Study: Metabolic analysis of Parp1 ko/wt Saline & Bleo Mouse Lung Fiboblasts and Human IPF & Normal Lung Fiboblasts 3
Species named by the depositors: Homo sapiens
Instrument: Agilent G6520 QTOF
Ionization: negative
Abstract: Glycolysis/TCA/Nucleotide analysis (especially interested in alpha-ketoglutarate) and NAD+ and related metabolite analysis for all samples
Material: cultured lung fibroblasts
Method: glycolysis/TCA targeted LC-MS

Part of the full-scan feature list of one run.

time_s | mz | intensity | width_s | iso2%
33 | 305.019 | 1.2e3 | 15 | -
36 | 274.051 | 1.2e3 | 24 | -
36 | 1008.004 | 1.1e3 | 13 | -
39 | 208.073 | 1.3e3 | 12 | -
41 | 151.053 | 1.6e3 | 16 | -
41 | 305.020 | 1.4e3 | 15 | -
41 | 984.997 | 1.1e3 | 5 | -
42 | 241.217 | 1.8e3 | 24 | -
42 | 116.971 | 1.6e3 | 15 | -
42 | 176.989 | 1.3e3 | 29 | -
43 | 248.043 | 1.7e3 | 41 | -
44 | 253.217 | 1.3e3 | 88 | -
54 | 305.247 | 1.2e3 | 28 | -
57 | 1008.000 | 1.4e3 | 32 | -
59 | 935.963 | 1.1e3 | 20 | -
63 | 305.015 | 1.1e3 | 9 | -
69 | 151.054 | 1.1e3 | 16 | -
70 | 174.991 | 1.1e3 | 25 | -
82 | 121.034 | 1.4e3 | 99 | -
82 | 150.935 | 1.1e3 | 15 | -
83 | 281.248 | 1.4e3 | 59 | -
83 | 935.964 | 1.4e3 | 6 | -
86 | 1008.002 | 1.3e3 | 16 | -
87 | 171.134 | 1.7e3 | 12 | -
98 | 171.137 | 1.8e3 | 16 | -
98 | 171.101 | 1.1e3 | 50 | -
99 | 242.176 | 2.3e3 | 9 | -
99 | 263.053 | 1.5e3 | 31 | -
100 | 417.320 | 2.7e3 | 8 | -
100 | 426.355 | 2.3e3 | 6 | -
100 | 402.312 | 2.1e3 | 7 | -
100 | 409.310 | 1.7e3 | 7 | -
105 | 250.038 | 1.2e3 | 14 | -
105 | 132.899 | 1.1e3 | 44 | -
106 | 274.050 | 2.0e3 | 15 | -
108 | 780.027 | 1.4e3 | 47 | -
109 | 248.043 | 2.6e3 | 74 | -
109 | 345.088 | 1.8e3 | 16 | -
110 | 208.933 | 2.7e3 | 22 | -
110 | 325.019 | 1.3e3 | 11 | -
110 | 487.284 | 1.1e3 | 10 | -
113 | 210.930 | 1.4e3 | 21 | -
114 | 881.024 | 2.3e3 | 37 | -
114 | 1062.017 | 1.8e3 | 25 | -
115 | 171.135 | 1.3e3 | 9 | -
117 | 601.526 | 1.2e3 | 27 | -
119 | 217.002 | 4.5e3 | 44 | -
119 | 437.302 | 2.9e3 | 42 | -
119 | 627.558 | 1.6e3 | 22 | -
120 | 599.527 | 3.0e3 | 24 | -
120 | 314.076 | 1.1e3 | 8 | -
121 | 571.496 | 1.5e3 | 27 | 55
122 | 59.014 | 4.5e3 | 33 | -
122 | 703.562 | 2.2e3 | 25 | -
123 | 395.274 | 1.3e3 | 41 | -
125 | 402.313 | 4.1e3 | 27 | 43
126 | 439.299 | 1.4e3 | 43 | -
126 | 727.604 | 1.2e3 | 27 | -
131 | 193.053 | 1.4e3 | 12 | -
132 | 417.320 | 7.2e3 | 28 | -
133 | 426.357 | 6.8e3 | 29 | -
133 | 366.336 | 1.8e3 | 18 | -
133 | 372.302 | 1.3e3 | 34 | -
134 | 336.326 | 5.8e3 | 20 | -
134 | 205.159 | 1.6e3 | 25 | -
135 | 389.292 | 1.1e3 | 9 | -
136 | 242.175 | 3.8e3 | 28 | -
136 | 461.344 | 1.9e3 | 26 | -
136 | 225.029 | 1.3e3 | 5 | -
136 | 129.091 | 1.2e3 | 35 | -
137 | 297.047 | 2.9e3 | 20 | -
137 | 461.348 | 1.8e3 | 24 | -
139 | 223.027 | 1.1e4 | 19 | -
139 | 313.077 | 1.1e4 | 14 | 20
140 | 239.059 | 1.6e4 | 14 | 15
140 | 165.040 | 1.2e4 | 13 | 9
140 | 149.009 | 2.7e3 | 13 | -
140 | 91.022 | 2.3e3 | 13 | -
141 | 221.154 | 1.7e3 | 9 | -
141 | 121.033 | 1.5e3 | 24 | -
144 | 1033.986 | 3.6e3 | 44 | -
144 | 116.970 | 1.8e3 | 33 | -
144 | 603.960 | 1.3e3 | 25 | -
144 | 176.990 | 1.3e3 | 17 | -
145 | 393.276 | 3.3e3 | 40 | -
145 | 968.000 | 3.0e3 | 27 | -
145 | 897.019 | 1.5e3 | 23 | -
145 | 593.977 | 1.4e3 | 12 | -
145 | 248.042 | 1.3e3 | 10 | -
145 | 481.963 | 1.2e3 | 13 | -
145 | 305.248 | 1.1e3 | 15 | -
148 | 390.829 | 1.2e3 | 12 | -
149 | 150.933 | 2.9e3 | 15 | -
149 | 151.054 | 2.6e3 | 11 | -
149 | 421.154 | 1.9e3 | 44 | -
150 | 955.972 | 5.0e5 | 18 | 33
150 | 119.036 | 3.8e5 | 16 | -
150 | 996.011 | 1.8e5 | 27 | 4
150 | 939.999 | 2.0e4 | 16 | -
150 | 727.992 | 1.9e4 | 23 | -
150 | 855.977 | 1.6e4 | 17 | 34
150 | 982.993 | 1.5e4 | 34 | 5
150 | 966.996 | 1.4e4 | 35 | -
150 | 896.015 | 6.0e3 | 19 | -
150 | 827.986 | 5.6e3 | 19 | -
150 | 581.958 | 4.6e3 | 18 | -
150 | 755.983 | 3.7e3 | 18 | -
150 | 715.973 | 3.4e3 | 15 | -
150 | 1005.969 | 2.9e3 | 19 | -
150 | 691.974 | 2.8e3 | 26 | -
150 | 693.969 | 2.0e3 | 15 | -
150 | 152.930 | 2.0e3 | 15 | -
150 | 1007.994 | 1.7e3 | 31 | -
150 | 796.022 | 1.6e3 | 24 | -
150 | 757.978 | 1.5e3 | 16 | -
150 | 357.932 | 1.4e3 | 26 | -
150 | 884.006 | 1.3e3 | 18 | -
152 | 116.928 | 9.5e3 | 10 | -
152 | 393.096 | 2.0e3 | 6 | -
152 | 338.245 | 1.7e3 | 5 | -
152 | 128.035 | 1.7e3 | 71 | -
152 | 271.155 | 1.5e3 | 5 | -
152 | 768.531 | 1.3e3 | 4 | -
152 | 366.276 | 1.2e3 | 5 | -
152 | 263.054 | 1.1e3 | 12 | -
153 | 369.243 | 2.6e3 | 8 | -
153 | 271.159 | 1.4e3 | 7 | -
154 | 409.310 | 6.0e4 | 6 | 5
154 | 211.133 | 5.7e3 | 6 | -
154 | 367.226 | 1.1e3 | 6 | -
155 | 233.155 | 4.1e3 | 6 | -
155 | 235.181 | 2.4e3 | 7 | -
155 | 171.101 | 1.2e3 | 64 | -
156 | 135.894 | 3.4e3 | 21 | -
156 | 132.900 | 1.5e3 | 19 | -
156 | 176.990 | 1.1e3 | 26 | -
157 | 134.894 | 2.7e4 | 19 | -
157 | 136.891 | 9.6e3 | 17 | -
159 | 183.007 | 1.1e3 | 8 | -
160 | 194.905 | 2.0e3 | 22 | -
162 | 154.945 | 1.3e3 | 41 | -
165 | 1041.040 | 9.4e3 | 9 | -
165 | 305.014 | 1.3e3 | 16 | -
167 | 258.920 | 1.1e3 | 13 | -
171 | 411.105 | 2.8e3 | 24 | -
176 | 263.053 | 1.8e3 | 57 | -
176 | 413.104 | 1.2e3 | 21 | -
178 | 978.978 | 1.1e3 | 12 | -
179 | 248.045 | 1.4e3 | 16 | -
182 | 999.017 | 1.3e3 | 44 | -
183 | 194.907 | 1.5e3 | 12 | -
185 | 807.988 | 2.3e3 | 61 | -
185 | 1176.232 | 1.4e3 | 7 | -
186 | 193.053 | 1.7e3 | 33 | -
189 | 194.905 | 1.7e3 | 127 | -
190 | 248.045 | 1.5e3 | 6 | -
195 | 193.055 | 1.7e3 | 10 | -
198 | 421.225 | 5.6e4 | 13 | 8
209 | 176.988 | 1.2e3 | 64 | -
212 | 250.143 | 1.7e3 | 10 | -
213 | 339.200 | 1.2e3 | 15 | -
214 | 217.003 | 3.3e3 | 127 | -
214 | 208.071 | 1.4e3 | 74 | -
214 | 150.933 | 1.3e3 | 76 | -
216 | 265.147 | 1.9e3 | 16 | -
219 | 325.183 | 1.7e3 | 13 | -
221 | 1040.037 | 3.4e4 | 71 | -
224 | 209.066 | 4.9e3 | 64 | -
225 | 311.168 | 2.4e3 | 16 | -
226 | 193.053 | 2.5e3 | 60 | -
227 | 339.326 | 1.2e3 | 14 | -
228 | 246.047 | 2.8e3 | 60 | -
228 | 151.053 | 1.5e3 | 4 | -
232 | 245.042 | 2.6e4 | 64 | -
232 | 263.049 | 1.2e3 | 6 | -
233 | 121.033 | 1.2e3 | 77 | -
235 | 248.043 | 2.6e3 | 96 | -
237 | 248.972 | 1.1e4 | 102 | -
237 | 311.295 | 2.9e3 | 15 | -
238 | 101.023 | 1.2e3 | 57 | -
239 | 249.034 | 4.8e3 | 89 | -
240 | 247.040 | 1.8e4 | 556 | -
243 | 134.046 | 3.1e3 | 26 | -
247 | 380.253 | 1.8e3 | 19 | -
247 | 277.144 | 1.4e3 | 13 | -
247 | 427.125 | 1.3e3 | 41 | -
249 | 319.240 | 1.5e3 | 19 | -
250 | 283.264 | 3.7e5 | 16 | 2
251 | 379.251 | 7.7e3 | 16 | -
251 | 249.150 | 1.3e3 | 8 | -
253 | 357.930 | 1.3e3 | 63 | -
255 | 281.247 | 2.5e3 | 27 | -
259 | 269.248 | 3.0e3 | 18 | -
266 | 121.033 | 1.4e3 | 70 | -
268 | 255.232 | 7.0e4 | 19 | 3
270 | 351.221 | 1.8e3 | 11 | -
270 | 253.216 | 1.2e3 | 19 | -
272 | 263.053 | 1.9e3 | 82 | -
273 | 241.072 | 7.0e3 | 20 | -
274 | 351.219 | 1.1e3 | 5 | -
